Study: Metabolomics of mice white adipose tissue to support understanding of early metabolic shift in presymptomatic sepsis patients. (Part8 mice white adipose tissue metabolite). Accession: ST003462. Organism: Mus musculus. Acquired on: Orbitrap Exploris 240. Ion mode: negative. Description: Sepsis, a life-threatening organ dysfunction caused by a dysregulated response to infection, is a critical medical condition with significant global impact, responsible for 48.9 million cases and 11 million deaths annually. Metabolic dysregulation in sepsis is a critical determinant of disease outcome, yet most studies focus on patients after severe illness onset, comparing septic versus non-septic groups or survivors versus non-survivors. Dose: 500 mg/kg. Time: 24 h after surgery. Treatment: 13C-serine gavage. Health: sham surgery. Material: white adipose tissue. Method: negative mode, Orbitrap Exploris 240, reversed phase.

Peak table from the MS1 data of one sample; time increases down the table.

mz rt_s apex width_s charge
202.929 776 4.3e4 36 -
259.872 776 4.2e4 5 -
328.891 776 3.8e4 5 -
284.878 776 3.5e4 21 -
223.901 777 1.3e5 22 -
219.951 777 9.5e4 7 -
451.808 777 4.3e4 15 -
203.074 777 4.2e4 7 -
667.704 777 3.5e4 7 -
594.838 777 3.3e4 11 -
497.813 777 2.9e4 4 -
466.796 777 2.8e4 5 -
611.717 777 2.7e4 7 -
178.904 778 3.7e4 11 -
216.870 778 3.6e4 17 -
187.889 778 3.6e4 15 -
525.772 778 3.5e4 5 -
130.984 778 3.4e4 27 -
136.872 778 2.9e4 14 -
175.962 778 5.9e4 15 -
191.932 778 5.7e4 12 -
346.864 778 4.7e4 122 -
294.880 778 3.8e4 11 -
507.876 778 3.0e4 9 -
230.905 778 2.7e4 9 -
318.872 779 2.6e4 8 -
124.891 780 4.4e4 84 -
541.824 780 4.0e4 18 -
556.720 780 3.5e4 16 -
530.792 780 3.2e4 7 -
343.893 780 3.1e4 6 -
214.926 780 2.8e4 5 -
407.879 780 2.7e4 5 -
766.053 780 8.5e4 6 -
131.944 780 3.6e4 23 -
171.947 780 3.4e4 6 -
123.911 780 3.0e4 4 -
477.141 781 1.0e5 6 -
102.934 781 8.2e4 33 -
536.166 781 6.6e4 7 -
487.170 781 5.9e4 5 -
778.711 781 3.9e4 17 -
166.994 781 3.8e4 36 -
276.896 781 3.8e4 17 -
330.899 781 3.5e4 6 -
142.929 781 3.3e4 10 -
458.129 781 3.0e4 3 -
474.193 782 1.2e5 7 1
756.025 782 5.8e4 5 -
526.137 782 4.4e4 5 -
598.854 782 4.0e4 10 -
744.785 782 2.9e4 7 -
429.266 782 4.4e4 4 -
582.881 782 4.3e4 4 -
517.241 782 3.9e4 3 -
690.750 782 3.4e4 9 -
766.695 783 3.2e4 7 -
602.766 783 2.7e4 10 -
184.890 784 4.1e4 17 -
669.750 784 3.4e4 16 -
204.974 784 3.2e4 8 -
592.763 784 3.1e4 7 -
507.876 785 4.3e4 12 -
117.000 785 3.6e4 15 -
130.940 785 2.8e4 4 -
206.855 785 2.8e4 5 -
182.902 786 4.4e4 83 -
219.951 786 1.1e5 7 -
162.933 786 4.2e4 13 -
157.863 786 3.9e4 30 -
860.677 786 3.6e4 13 -
136.892 786 3.1e4 7 -
146.942 786 2.6e4 16 -
175.962 787 7.0e4 5 -
248.922 787 4.2e4 29 -
285.853 787 3.7e4 5 -
756.739 787 3.6e4 5 -
130.984 787 3.1e4 14 -
244.884 787 2.9e4 8 -
321.889 787 2.9e4 6 -
306.925 787 2.9e4 9 -
678.796 787 2.7e4 5 -
199.887 788 3.6e4 18 -
403.850 788 3.4e4 15 -
340.203 788 3.3e4 16 -
238.859 788 3.3e4 28 -
305.870 788 3.1e4 5 -
192.890 788 3.1e4 6 -
230.905 788 3.1e4 11 -
557.871 788 3.0e4 13 -
215.862 788 2.9e4 20 -
616.768 788 2.8e4 5 -
336.846 788 2.8e4 16 -
544.819 788 3.9e4 55 -
118.993 788 3.7e4 59 -
463.890 788 3.6e4 9 -
218.952 788 3.1e4 7 -
611.717 788 3.1e4 8 -
369.877 788 2.7e4 15 -
335.881 788 2.7e4 7 -
672.780 789 4.1e4 7 -
141.936 789 3.6e4 55 -
538.826 789 3.1e4 10 -
156.895 789 2.9e4 5 -
343.893 789 2.9e4 5 -
236.920 790 3.7e4 32 -
790.696 790 3.2e4 7 -
119.033 790 3.1e4 9 -
363.882 790 3.0e4 7 -
219.951 790 1.2e5 9 -
266.896 790 3.9e4 30 -
181.907 790 3.9e4 22 -
83.931 791 5.5e4 51 -
171.947 791 4.4e4 7 -
426.829 791 4.1e4 33 -
284.878 791 4.1e4 10 -
165.894 791 3.9e4 11 -
328.891 791 3.4e4 16 -
324.908 792 3.5e4 8 -
206.855 792 3.2e4 5 -
142.929 792 3.1e4 8 -
660.824 792 4.0e4 18 -
641.776 793 3.0e4 7 -
297.925 794 4.6e4 83 -
154.974 794 3.7e4 27 -
630.764 794 3.3e4 3 -
172.894 794 3.2e4 19 -
318.798 794 3.8e4 44 -
591.763 794 3.5e4 15 -
203.074 794 2.9e4 3 -
179.903 794 2.7e4 9 -
102.933 795 6.5e4 7 -
472.812 796 2.9e4 7 -
562.777 796 2.8e4 7 -
208.977 796 2.8e4 5 -
114.949 796 3.8e4 16 -
130.940 796 3.0e4 18 -
229.862 796 3.0e4 7 -
262.858 797 3.3e4 18 -
597.790 797 2.9e4 9 -
402.851 797 2.9e4 8 -
223.951 798 4.4e4 18 -
216.870 798 4.0e4 12 -
455.786 798 3.9e4 11 -
348.839 798 3.4e4 16 -
488.779 798 2.8e4 7 -
219.951 798 1.3e5 5 -
324.835 798 5.9e4 111 -
202.929 798 3.4e4 11 -
667.704 798 2.9e4 13 -
221.842 798 2.9e4 13 -
522.776 799 4.6e4 31 -
251.938 799 4.5e4 76 -
611.717 799 4.2e4 14 -
325.907 799 4.2e4 12 -
418.846 799 3.4e4 32 -
173.876 799 3.2e4 6 -
321.872 799 3.1e4 16 -
319.890 799 3.1e4 11 -
669.749 800 3.8e4 26 -
535.807 800 3.4e4 8 -
222.841 800 3.4e4 20 -
256.921 800 3.2e4 9 -
191.946 800 3.2e4 19 -
209.919 800 5.0e4 13 -
134.988 800 3.8e4 12 -
517.779 800 3.7e4 9 -
766.695 800 3.6e4 14 -
251.915 800 3.5e4 22 -
146.943 800 2.8e4 16 -
365.884 801 4.1e4 28 -
172.893 801 3.3e4 7 -
553.876 801 3.2e4 32 -
404.954 801 3.1e4 5 -
462.878 801 7.8e4 6 -
302.874 801 4.8e4 17 -
320.833 801 4.4e4 26 -
367.877 801 3.3e4 37 -
527.808 801 3.2e4 7 -
164.836 802 3.7e4 7 -
156.895 802 3.5e4 32 -
238.858 802 3.2e4 12 -
192.890 802 3.2e4 11 -
507.876 802 2.8e4 16 -
336.846 802 2.7e4 4 -
496.790 803 4.8e4 93 -
482.811 803 2.9e4 11 -
233.890 803 4.9e4 51 -
112.988 803 4.3e4 8 -
451.808 803 3.9e4 18 -
541.824 803 3.8e4 9 -
117.000 803 3.6e4 7 -
860.678 803 3.6e4 14 -
193.839 803 3.2e4 5 -
215.862 803 3.1e4 5 -
208.977 803 2.9e4 11 -
526.810 804 3.3e4 7 -
256.867 804 2.9e4 5 -
147.935 805 3.9e4 41 -
123.911 805 3.8e4 18 -
306.859 805 3.3e4 9 -
328.891 805 3.0e4 3 -
454.135 805 3.4e4 5 -
101.981 805 3.3e4 17 -
463.890 805 3.2e4 8 -
276.896 806 3.5e4 18 -
312.836 807 7.2e4 5 -
290.890 807 4.0e4 9 -
667.704 807 3.7e4 14 -
369.878 807 3.5e4 5 -
335.881 807 2.8e4 5 -
656.715 807 1.1e5 35 -
219.951 807 1.1e5 11 -
175.962 807 6.7e4 40 -
608.735 807 3.2e4 9 -
173.876 807 3.0e4 9 -
519.778 808 4.3e4 22 -
128.871 808 3.2e4 18 -
214.880 809 4.4e4 7 -
576.862 809 4.2e4 109 -
488.779 809 3.5e4 8 -
481.793 809 2.9e4 10 -
793.691 809 4.7e4 151 -
474.781 809 4.4e4 14 -
598.854 809 3.9e4 16 -
679.705 809 3.7e4 14 -
181.908 809 3.3e4 16 -
617.767 809 3.0e4 6 -
206.854 809 2.8e4 4 -
193.997 810 3.1e4 6 -
203.074 810 2.7e4 9 -
318.798 811 5.4e4 7 -
224.909 811 4.1e4 48 -
100.905 811 3.2e4 9 -
293.179 811 3.2e4 5 -
616.766 811 3.0e4 9 -
690.751 811 4.1e4 7 -
187.873 811 3.5e4 11 -
260.902 811 3.4e4 24 -
394.818 811 2.7e4 6 -
219.950 812 8.8e4 7 -
102.934 812 8.5e4 16 -
221.842 812 2.9e4 3 -
216.871 812 2.8e4 5 -
539.825 813 3.3e4 8 -
178.904 813 3.3e4 27 -
372.901 813 3.8e4 35 -
538.801 813 3.6e4 7 -
553.876 813 3.5e4 5 -
561.865 813 3.4e4 9 -
227.887 813 3.0e4 9 -
157.863 813 2.7e4 18 -
337.875 813 2.7e4 18 -
223.951 814 4.5e4 48 -
437.814 814 4.0e4 17 -
305.870 814 3.7e4 28 -
483.792 814 3.7e4 24 -
557.871 814 3.6e4 18 -
414.851 815 4.3e4 22 -
367.877 815 3.3e4 9 -
455.786 815 3.1e4 9 -
189.940 815 2.9e4 14 -
220.945 815 2.9e4 5 -
517.779 815 2.8e4 5 -
380.922 815 4.7e4 112 -
482.811 815 3.5e4 5 -
321.872 815 3.4e4 5 -
236.920 815 3.0e4 9 -
330.827 815 2.9e4 7 -
402.851 815 2.8e4 6 -
618.735 815 2.6e4 5 -
212.921 816 5.0e4 11 -
289.895 816 4.2e4 33 -
556.720 816 4.1e4 13 -
271.874 816 4.0e4 52 -
657.717 816 3.9e4 20 -
302.874 816 3.8e4 16 -
186.934 816 3.5e4 26 -
340.203 816 3.1e4 5 -
630.764 816 2.8e4 11 -
83.931 817 5.1e4 14 -
235.827 817 4.2e4 3 -
350.858 817 4.2e4 16 -
86.947 817 3.7e4 8 -
407.879 817 3.4e4 38 -
167.923 817 3.0e4 36 -
480.793 817 3.0e4 6 -
130.939 817 2.7e4 6 -
260.902 818 4.0e4 22 -
778.711 818 3.5e4 44 -
594.838 818 2.8e4 11 -
541.824 819 3.8e4 8 -
290.890 819 3.2e4 7 -
462.877 819 5.7e4 5 -
347.841 819 4.1e4 6 -
131.944 819 3.3e4 9 -
319.890 819 3.3e4 6 -
330.899 819 3.2e4 3 -
325.906 819 3.0e4 10 -
488.778 819 2.8e4 6 -
342.825 819 2.8e4 14 -
216.870 819 2.7e4 5 -
219.951 820 1.2e5 10 -
464.164 820 3.4e4 7 -
218.868 820 3.4e4 18 -
602.765 820 3.2e4 22 -
335.881 820 2.7e4 14 -
417.849 821 4.5e4 10 -
142.929 821 4.2e4 7 -
171.947 821 4.1e4 27 -
174.952 821 3.9e4 23 -
538.801 821 3.8e4 7 -
256.868 821 3.6e4 7 -
178.949 821 3.2e4 11 -
284.878 821 3.1e4 6 -
173.876 821 2.7e4 7 -
522.776 821 3.2e4 9 -
209.919 823 4.6e4 15 -
117.000 823 2.8e4 8 -
134.988 823 2.6e4 5 -
349.867 823 5.5e4 34 -
294.880 823 3.9e4 31 -
130.984 823 3.6e4 4 -
367.877 823 3.5e4 5 -
673.742 824 5.0e4 66 -
237.959 824 3.9e4 5 -
186.114 824 3.4e4 5 -
556.720 824 3.3e4 4 -
483.792 824 2.9e4 8 -
187.097 824 2.9e4 7 -
219.950 824 1.1e5 10 -
384.935 824 4.1e4 41 -
266.896 824 4.0e4 14 -
172.894 824 2.9e4 21 -
165.894 824 2.9e4 24 -
454.134 824 2.8e4 5 -
292.883 824 2.8e4 6 -
617.768 825 4.5e4 5 -
218.868 825 3.4e4 4 -
100.953 825 3.4e4 13 -
248.922 825 3.4e4 7 -
327.906 825 3.3e4 13 -
230.905 825 3.3e4 7 -
557.871 825 3.2e4 3 -
641.777 825 3.1e4 8 -
179.903 825 2.8e4 6 -
535.807 825 2.8e4 9 -
214.926 825 2.6e4 5 -
146.884 826 4.5e4 27 -
306.908 826 3.5e4 22 -
432.182 826 3.1e4 7 -
597.790 826 2.7e4 8 -
561.866 826 3.6e4 5 -
147.942 826 3.4e4 47 -
455.786 826 3.2e4 8 -
319.890 826 3.1e4 4 -
494.815 826 3.0e4 4 -
468.816 827 5.0e4 99 -
220.945 827 3.4e4 5 -
330.899 827 3.0e4 12 -
166.994 828 4.1e4 45 -
357.922 828 4.1e4 126 -
579.811 828 3.4e4 36 -
398.887 828 3.1e4 5 -
500.784 828 3.0e4 13 -
189.940 828 3.7e4 15 -
333.864 828 3.3e4 5 -
306.859 828 3.1e4 10 -
403.849 828 3.0e4 12 -
474.781 828 2.9e4 12 -
227.887 828 2.9e4 5 -
462.878 829 7.4e4 11 -
288.937 829 5.1e4 26 -
417.849 829 3.6e4 7 -
367.877 829 3.5e4 5 -
192.890 829 3.0e4 7 -
541.824 829 2.8e4 15 -
219.951 830 1.2e5 9 -
257.920 830 4.2e4 15 -
790.695 830 4.0e4 19 -
766.696 830 3.5e4 10 -
667.704 830 3.1e4 13 -
123.911 830 3.0e4 12 -
257.906 830 2.8e4 16 -
155.897 830 4.0e4 39 -
327.906 830 3.9e4 6 -
450.843 830 3.3e4 12 -
347.841 830 2.9e4 5 -
261.881 830 2.9e4 11 -
312.836 831 5.1e4 7 -
241.914 831 5.0e4 7 -
271.874 831 4.1e4 17 -
284.878 831 3.6e4 6 -
178.949 831 3.0e4 5 -
142.944 831 2.9e4 5 -
325.907 831 2.7e4 7 -
672.780 832 4.6e4 48 -
538.801 832 4.1e4 13 -
690.749 832 3.8e4 6 -
238.858 832 3.8e4 10 -
